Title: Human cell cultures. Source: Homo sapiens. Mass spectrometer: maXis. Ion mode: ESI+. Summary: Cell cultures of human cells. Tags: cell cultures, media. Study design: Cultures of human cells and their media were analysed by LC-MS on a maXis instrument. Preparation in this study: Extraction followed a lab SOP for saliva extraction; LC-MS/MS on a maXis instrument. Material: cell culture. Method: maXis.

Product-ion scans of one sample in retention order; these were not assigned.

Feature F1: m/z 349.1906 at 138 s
349.186 (100.00%)
176.088 (18.43%)
299.133 (12.71%)
115.035 (11.73%)
134.103 (11.31%)
148.065 (11.31%)
204.104 (11.04%)
220.035 (10.75%)
85.028 (10.61%)
295.180 (10.19%)
205.862 (7.96%)
160.045 (7.12%)
282.834 (4.61%)
220.091 (2.79%)

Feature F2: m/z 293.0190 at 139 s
293.020 (100.00%)
291.157 (32.69%)
175.060 (27.88%)
110.041 (25.00%)
123.084 (25.00%)
113.061 (22.75%)
176.085 (22.44%)
221.098 (22.44%)
291.233 (20.19%)
221.129 (19.23%)
227.146 (19.23%)
96.040 (16.99%)
202.105 (15.06%)

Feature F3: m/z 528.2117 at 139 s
140.072 (100.00%)
351.150 (99.37%)
352.161 (79.00%)
194.102 (66.36%)
369.168 (57.42%)
160.049 (46.61%)
176.066 (42.60%)
217.069 (42.60%)
470.962 (39.21%)
528.212 (34.57%)
500.999 (33.96%)
476.209 (33.33%)
442.046 (30.86%)
215.103 (29.32%)
158.078 (27.15%)
511.173 (26.54%)
176.086 (25.61%)
303.140 (25.32%)
141.079 (24.38%)
333.159 (24.38%)
353.165 (23.77%)
185.064 (23.46%)
207.110 (22.84%)
423.959 (22.22%)
165.892 (21.91%)
442.204 (21.30%)
194.191 (20.98%)
479.184 (20.68%)
498.479 (19.75%)
228.114 (18.21%)
460.199 (18.21%)
352.132 (17.90%)
286.096 (17.29%)
239.093 (16.98%)
335.094 (14.50%)
353.056 (14.50%)

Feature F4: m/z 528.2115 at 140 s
140.075 (100.00%)
194.104 (73.19%)
351.153 (60.45%)
160.043 (49.90%)
333.151 (32.10%)
158.084 (28.37%)
369.174 (26.42%)
225.090 (24.66%)
221.119 (23.68%)
176.073 (22.51%)
110.062 (20.74%)
217.068 (19.18%)
116.072 (16.64%)
301.117 (16.44%)
125.030 (16.25%)
332.324 (14.87%)
197.100 (14.67%)
250.086 (14.28%)
238.032 (14.09%)
353.148 (13.50%)
220.037 (12.92%)
367.105 (12.33%)
271.025 (11.94%)
218.030 (11.16%)
195.107 (10.76%)
239.121 (10.37%)
370.183 (9.98%)
510.187 (9.78%)
492.164 (9.59%)
519.250 (9.39%)
519.766 (5.48%)

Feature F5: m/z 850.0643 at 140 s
808.000 (100.00%)
273.024 (18.24%)
850.056 (16.56%)
803.575 (16.44%)
808.995 (15.49%)
808.085 (13.71%)
431.947 (12.63%)
762.222 (12.63%)
359.924 (10.85%)
512.758 (10.85%)
284.130 (10.73%)
227.936 (10.61%)
499.067 (10.01%)
676.951 (9.77%)
661.249 (9.53%)
543.957 (9.06%)
550.200 (8.94%)
477.747 (8.70%)
299.921 (8.58%)
655.975 (8.58%)
738.462 (8.58%)
422.078 (8.34%)
831.179 (8.22%)
247.934 (8.11%)
313.116 (7.87%)
445.749 (7.75%)
295.098 (7.27%)
476.684 (7.15%)
248.913 (7.03%)
635.976 (7.03%)
263.148 (6.79%)
675.910 (6.79%)
357.955 (6.68%)
636.920 (6.68%)
216.963 (6.44%)
825.838 (6.44%)

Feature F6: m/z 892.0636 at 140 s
622.027 (100.00%)
271.030 (54.10%)
547.049 (17.58%)
842.751 (17.58%)
476.001 (14.34%)
623.028 (13.84%)
264.154 (12.60%)
311.935 (12.22%)
677.176 (11.22%)
508.209 (11.10%)
262.134 (10.60%)
272.939 (10.47%)
558.016 (10.35%)
265.950 (10.22%)
571.746 (10.22%)
156.013 (10.10%)
540.007 (10.10%)
254.910 (9.85%)
675.830 (9.85%)
774.874 (9.23%)
644.029 (9.10%)
272.044 (8.98%)
407.196 (8.98%)
820.366 (8.98%)
564.005 (8.85%)
477.249 (8.61%)
595.978 (8.36%)
541.021 (8.11%)
604.648 (7.86%)
274.932 (7.48%)
415.948 (7.48%)
457.981 (7.23%)
551.250 (7.23%)
273.031 (6.73%)
275.100 (6.73%)
638.286 (6.61%)

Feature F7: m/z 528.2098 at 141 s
351.153 (100.00%)
140.072 (85.60%)
176.073 (40.06%)
194.108 (38.57%)
158.082 (36.55%)
160.048 (29.17%)
369.173 (27.83%)
217.066 (27.15%)
220.044 (25.54%)
195.107 (21.24%)
492.175 (15.72%)
110.060 (14.78%)
142.077 (14.78%)
370.181 (13.98%)
510.211 (13.57%)
510.185 (13.31%)
177.098 (11.96%)
176.097 (11.83%)
333.143 (11.69%)
181.087 (11.43%)
430.063 (11.43%)
222.037 (11.02%)
302.115 (9.81%)
213.106 (9.27%)
141.076 (9.14%)
318.078 (8.87%)
335.116 (8.06%)
336.108 (8.06%)
379.171 (8.06%)
449.900 (8.06%)
233.115 (7.93%)
308.991 (7.79%)
148.080 (7.66%)
371.833 (7.26%)
493.179 (7.26%)
218.073 (7.12%)

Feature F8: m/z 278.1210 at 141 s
120.086 (100.00%)
91.056 (76.22%)
114.040 (63.87%)
160.043 (56.98%)
221.127 (53.42%)
204.091 (39.09%)
105.070 (35.18%)
247.102 (34.86%)
180.102 (34.52%)
98.855 (32.25%)
222.132 (27.37%)
221.070 (26.39%)
224.128 (25.07%)
179.101 (24.76%)
98.061 (23.45%)
144.074 (23.45%)
148.078 (23.45%)
162.036 (22.47%)
229.071 (20.19%)
237.138 (18.90%)
220.042 (14.66%)
204.034 (11.08%)
160.105 (6.19%)
268.103 (5.86%)
137.099 (5.21%)
217.061 (4.56%)

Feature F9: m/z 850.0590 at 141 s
808.002 (100.00%)
850.060 (27.49%)
675.990 (20.24%)
808.983 (16.60%)
225.110 (16.09%)
543.972 (14.39%)
291.101 (13.49%)
554.093 (11.80%)
256.969 (11.68%)
299.927 (11.16%)
267.893 (10.89%)
461.096 (10.77%)
200.095 (9.60%)
431.940 (9.08%)
472.699 (8.82%)
204.082 (8.56%)
418.095 (8.43%)
482.902 (8.17%)
278.868 (8.04%)
515.993 (8.04%)
827.459 (7.91%)
396.184 (7.78%)
493.014 (7.78%)
339.929 (7.65%)
463.691 (7.65%)
514.265 (7.65%)
606.951 (7.65%)
394.161 (7.53%)
754.843 (7.53%)
297.932 (7.39%)
626.028 (7.39%)
655.987 (7.39%)
532.004 (7.26%)
796.933 (7.01%)
329.928 (6.87%)
676.992 (6.74%)

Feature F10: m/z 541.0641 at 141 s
271.032 (100.00%)
156.015 (18.18%)
273.026 (13.73%)
272.034 (12.51%)
95.019 (5.89%)
263.148 (4.84%)
476.685 (4.56%)
160.049 (4.45%)
218.113 (4.34%)
239.049 (4.34%)
408.978 (4.28%)
221.124 (4.11%)
461.092 (4.06%)

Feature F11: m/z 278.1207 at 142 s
160.043 (100.00%)
221.126 (89.01%)
204.101 (40.77%)
114.042 (34.64%)
247.099 (28.08%)
179.103 (26.95%)
217.063 (21.97%)
91.054 (19.36%)
202.030 (14.27%)
184.993 (13.82%)
161.091 (13.13%)
201.087 (12.34%)
150.027 (11.32%)
170.058 (11.21%)
156.011 (9.17%)
205.098 (9.06%)
196.106 (8.61%)
158.060 (8.50%)
278.120 (8.27%)
162.091 (8.15%)
203.082 (8.15%)
167.072 (7.81%)
179.054 (7.59%)
157.072 (7.48%)
176.068 (7.48%)
223.126 (7.02%)
244.092 (6.91%)
205.077 (6.46%)
115.037 (6.34%)
126.056 (6.23%)
261.014 (5.66%)
250.109 (4.30%)

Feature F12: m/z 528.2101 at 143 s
140.072 (100.00%)
194.106 (59.62%)
369.167 (33.59%)
351.160 (31.15%)
160.043 (29.96%)
335.108 (20.61%)
176.092 (14.44%)
110.064 (13.84%)
370.179 (10.86%)
217.067 (10.76%)
492.179 (10.35%)
510.187 (10.20%)
141.075 (9.55%)
333.145 (8.79%)
315.139 (7.37%)
161.047 (6.46%)
353.165 (6.37%)
352.165 (6.16%)
158.079 (5.51%)
263.145 (5.35%)
220.044 (5.10%)
116.072 (4.75%)
114.036 (4.60%)
198.093 (4.19%)
524.409 (4.19%)

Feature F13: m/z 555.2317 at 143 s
247.107 (100.00%)
221.127 (35.85%)
271.033 (28.07%)
492.033 (28.07%)
396.195 (25.94%)
169.060 (24.30%)
472.979 (23.34%)
377.179 (22.40%)
186.098 (21.46%)
126.066 (20.99%)
171.076 (20.29%)
107.063 (19.80%)
534.081 (18.86%)
218.060 (18.63%)
343.027 (18.39%)
323.017 (17.22%)
181.066 (16.98%)
341.177 (16.74%)
285.109 (16.51%)
269.092 (16.27%)
147.086 (15.80%)
258.123 (15.80%)
378.158 (15.80%)
386.091 (15.57%)
293.019 (15.33%)
224.109 (15.09%)
291.107 (15.09%)
309.857 (14.62%)
248.095 (14.15%)
250.127 (13.20%)
244.131 (12.97%)
256.094 (12.50%)
511.233 (12.50%)
512.235 (12.03%)
457.936 (11.55%)
365.150 (11.08%)

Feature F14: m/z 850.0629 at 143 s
808.005 (100.00%)
809.000 (39.50%)
271.040 (24.46%)
675.994 (14.39%)
848.054 (12.74%)
247.937 (12.48%)
460.938 (12.10%)
582.254 (11.59%)
278.156 (10.44%)
566.240 (9.55%)
604.292 (9.55%)
543.952 (9.05%)
694.009 (8.92%)
810.068 (8.66%)
263.150 (8.28%)
253.932 (8.03%)
442.029 (7.64%)
311.987 (7.51%)
360.965 (7.51%)
218.076 (7.39%)
142.945 (7.14%)
285.039 (7.14%)
297.944 (7.01%)
586.837 (7.01%)
416.983 (6.88%)
583.956 (6.88%)
656.955 (6.75%)
655.953 (6.62%)
463.065 (6.49%)
519.183 (6.49%)
654.050 (6.37%)
750.909 (6.37%)
452.950 (6.24%)
495.681 (5.99%)
563.953 (5.73%)
805.383 (5.61%)

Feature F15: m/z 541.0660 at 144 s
271.032 (100.00%)
156.012 (20.69%)
272.037 (13.06%)
273.030 (5.46%)

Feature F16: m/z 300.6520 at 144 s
263.138 (100.00%)
193.139 (88.92%)
192.143 (77.23%)
143.092 (73.69%)
187.109 (59.65%)
184.134 (57.92%)
193.160 (55.00%)
283.136 (55.00%)
245.155 (46.80%)
267.270 (44.46%)
246.114 (37.42%)
176.091 (33.34%)
84.083 (32.77%)
276.868 (27.50%)
277.180 (20.48%)
267.237 (16.38%)
277.207 (11.11%)
223.154 (10.53%)
233.105 (8.78%)

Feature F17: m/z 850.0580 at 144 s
808.001 (100.00%)
850.057 (47.95%)
808.982 (18.76%)
308.987 (13.56%)
350.010 (10.02%)
309.999 (9.82%)
541.970 (9.63%)
827.674 (9.53%)
647.866 (9.43%)
189.099 (9.14%)
310.991 (9.04%)
416.931 (8.84%)
524.792 (8.64%)
254.098 (8.25%)
464.922 (8.15%)
578.020 (7.96%)
706.354 (7.96%)
471.951 (7.76%)
104.053 (7.56%)
176.103 (7.46%)
314.087 (6.88%)
254.169 (6.78%)
170.121 (6.68%)
342.946 (6.68%)
675.964 (6.68%)
238.959 (6.58%)
311.152 (6.29%)
676.008 (6.19%)
696.012 (5.99%)
322.996 (5.80%)
586.846 (5.80%)
635.949 (5.70%)
693.998 (5.70%)
469.878 (5.60%)
209.972 (5.40%)
582.294 (5.21%)

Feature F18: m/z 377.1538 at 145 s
243.093 (100.00%)
216.090 (20.74%)
244.086 (19.84%)
172.082 (15.19%)
291.197 (14.85%)
161.039 (10.54%)
130.088 (10.32%)
313.154 (9.41%)
89.051 (8.73%)
198.071 (8.50%)
341.128 (8.16%)
359.132 (8.16%)
91.039 (7.60%)
289.133 (7.60%)
273.774 (7.25%)
312.814 (7.14%)
324.118 (6.91%)
359.914 (6.91%)
199.972 (6.80%)
259.084 (6.35%)
375.218 (6.35%)

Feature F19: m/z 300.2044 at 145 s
216.126 (100.00%)
227.136 (61.81%)
193.147 (57.31%)
171.132 (54.56%)
202.102 (54.09%)
250.157 (47.75%)
176.086 (44.09%)
261.122 (37.75%)
141.148 (36.37%)
283.278 (33.65%)
191.108 (31.81%)
123.115 (29.56%)
145.038 (29.09%)
228.125 (27.73%)
263.160 (26.37%)
258.161 (25.92%)
260.124 (25.92%)
159.066 (23.19%)
298.677 (13.19%)
269.863 (6.82%)

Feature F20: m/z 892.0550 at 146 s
622.032 (100.00%)
271.029 (59.77%)
399.133 (20.74%)
156.012 (20.42%)
477.974 (12.88%)
272.037 (12.45%)
521.651 (11.38%)
467.737 (11.17%)
566.742 (11.17%)
232.912 (10.96%)
621.937 (10.64%)
595.605 (10.42%)
475.990 (10.32%)
357.074 (10.11%)
228.910 (10.00%)
157.027 (9.15%)
207.940 (8.72%)
627.326 (8.62%)
363.141 (8.40%)
623.072 (8.19%)
629.471 (7.76%)
352.902 (7.34%)
422.782 (7.34%)
769.346 (7.34%)
129.118 (7.23%)
381.174 (6.81%)
542.250 (6.81%)
377.153 (6.60%)
573.862 (6.60%)
299.007 (6.27%)
586.284 (6.27%)
874.421 (6.27%)
476.023 (6.17%)
194.093 (6.06%)
373.115 (5.85%)
623.029 (5.74%)

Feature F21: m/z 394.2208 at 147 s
351.246 (100.00%)
295.980 (66.94%)
162.044 (65.19%)
204.958 (60.00%)
181.021 (58.26%)
212.099 (55.62%)
195.115 (53.02%)
367.258 (48.68%)
176.086 (46.94%)
378.106 (46.94%)
182.894 (43.47%)

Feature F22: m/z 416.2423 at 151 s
216.128 (100.00%)
202.107 (59.46%)
159.068 (40.35%)
324.162 (20.60%)
298.210 (18.90%)
176.097 (17.84%)
158.086 (17.63%)
109.065 (16.99%)
413.763 (16.99%)
123.120 (16.56%)
350.120 (15.93%)
185.070 (15.50%)
350.863 (14.86%)
162.078 (14.23%)
161.054 (12.95%)
124.125 (12.32%)
284.185 (12.32%)
241.150 (11.04%)
217.121 (10.83%)
357.983 (10.41%)
373.131 (9.34%)
401.131 (9.34%)
399.226 (8.28%)
224.861 (7.01%)

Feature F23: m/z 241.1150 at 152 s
160.044 (100.00%)
130.087 (26.44%)
217.070 (19.36%)
84.082 (18.52%)
141.102 (17.90%)
180.067 (12.59%)
112.069 (12.49%)
223.044 (11.76%)
128.151 (9.68%)
187.109 (9.57%)
105.072 (9.26%)
115.018 (8.33%)
176.074 (8.33%)
147.114 (7.70%)
220.053 (7.70%)
114.038 (6.56%)
227.140 (6.45%)
177.069 (6.04%)
225.183 (5.83%)
165.092 (5.72%)
148.074 (5.62%)
198.970 (5.62%)
181.101 (5.41%)
120.995 (4.06%)

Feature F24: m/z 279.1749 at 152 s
120.083 (100.00%)
279.175 (78.56%)
171.133 (42.85%)
159.063 (35.38%)
88.110 (32.98%)
172.127 (31.98%)
229.128 (31.30%)
184.989 (30.27%)
217.133 (29.59%)
121.080 (29.25%)
101.064 (27.22%)
166.074 (27.22%)
261.030 (25.51%)
216.138 (24.83%)
202.103 (18.03%)

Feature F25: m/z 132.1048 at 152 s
132.102 (100.00%)
87.106 (27.76%)
86.096 (19.62%)

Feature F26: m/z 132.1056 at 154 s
86.098 (100.00%)
132.104 (89.65%)
87.107 (33.89%)
113.965 (20.17%)

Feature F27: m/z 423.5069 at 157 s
160.044 (100.00%)
417.828 (36.69%)
176.092 (36.25%)
423.501 (20.98%)
114.039 (16.87%)
140.070 (13.46%)
417.495 (13.17%)
177.096 (11.17%)
217.063 (10.16%)
99.047 (9.41%)
418.497 (8.97%)
151.058 (8.81%)
263.150 (7.91%)
405.154 (7.71%)
186.088 (7.26%)
168.077 (6.81%)
158.083 (6.76%)
379.171 (6.56%)
124.085 (6.21%)
320.133 (6.06%)
122.063 (5.81%)
361.162 (5.81%)
245.135 (5.56%)
421.182 (5.11%)
403.490 (5.01%)
240.117 (4.81%)
397.167 (4.71%)
378.185 (4.46%)
116.034 (4.41%)
161.055 (4.36%)
321.136 (4.26%)
142.936 (4.21%)

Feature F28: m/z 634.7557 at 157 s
625.738 (100.00%)
626.234 (35.89%)
217.099 (32.23%)
626.745 (26.66%)
168.078 (23.34%)
116.078 (19.51%)
500.101 (16.20%)
219.061 (16.03%)
599.398 (16.03%)
613.292 (15.67%)
231.103 (15.33%)
242.119 (14.47%)
285.023 (14.11%)
226.150 (13.94%)
501.598 (13.59%)
598.263 (13.59%)
248.806 (13.42%)
263.097 (13.06%)
274.094 (12.72%)
308.010 (12.72%)
617.261 (12.72%)
438.203 (11.50%)
384.159 (11.32%)
618.246 (11.32%)
199.110 (11.15%)
519.276 (11.15%)
264.986 (10.80%)
284.875 (10.80%)
263.148 (10.63%)
463.146 (10.46%)
339.080 (10.11%)
601.417 (9.75%)
487.206 (9.58%)
176.091 (9.23%)
604.313 (9.23%)
557.115 (9.06%)

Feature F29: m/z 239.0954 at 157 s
239.092 (100.00%)
206.948 (13.70%)
208.000 (3.13%)

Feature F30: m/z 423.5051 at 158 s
160.043 (100.00%)
176.095 (74.51%)
361.151 (15.23%)
417.492 (12.66%)
110.062 (11.95%)
417.835 (11.95%)
228.104 (11.72%)
204.095 (11.64%)
158.076 (10.55%)
263.142 (9.61%)
396.194 (9.22%)
116.079 (8.51%)
114.040 (8.36%)
161.047 (8.20%)
329.128 (8.04%)
170.093 (7.89%)
408.134 (7.81%)
84.083 (7.50%)
247.119 (7.50%)
421.174 (7.50%)
379.167 (7.42%)
189.077 (7.26%)
108.044 (6.95%)
370.826 (6.87%)
386.133 (6.72%)
115.038 (6.56%)
151.054 (6.41%)
101.025 (6.33%)
142.038 (6.33%)
233.118 (6.33%)
404.169 (6.33%)
161.144 (6.25%)
259.103 (6.09%)
126.054 (5.94%)
238.075 (5.94%)
140.076 (5.86%)
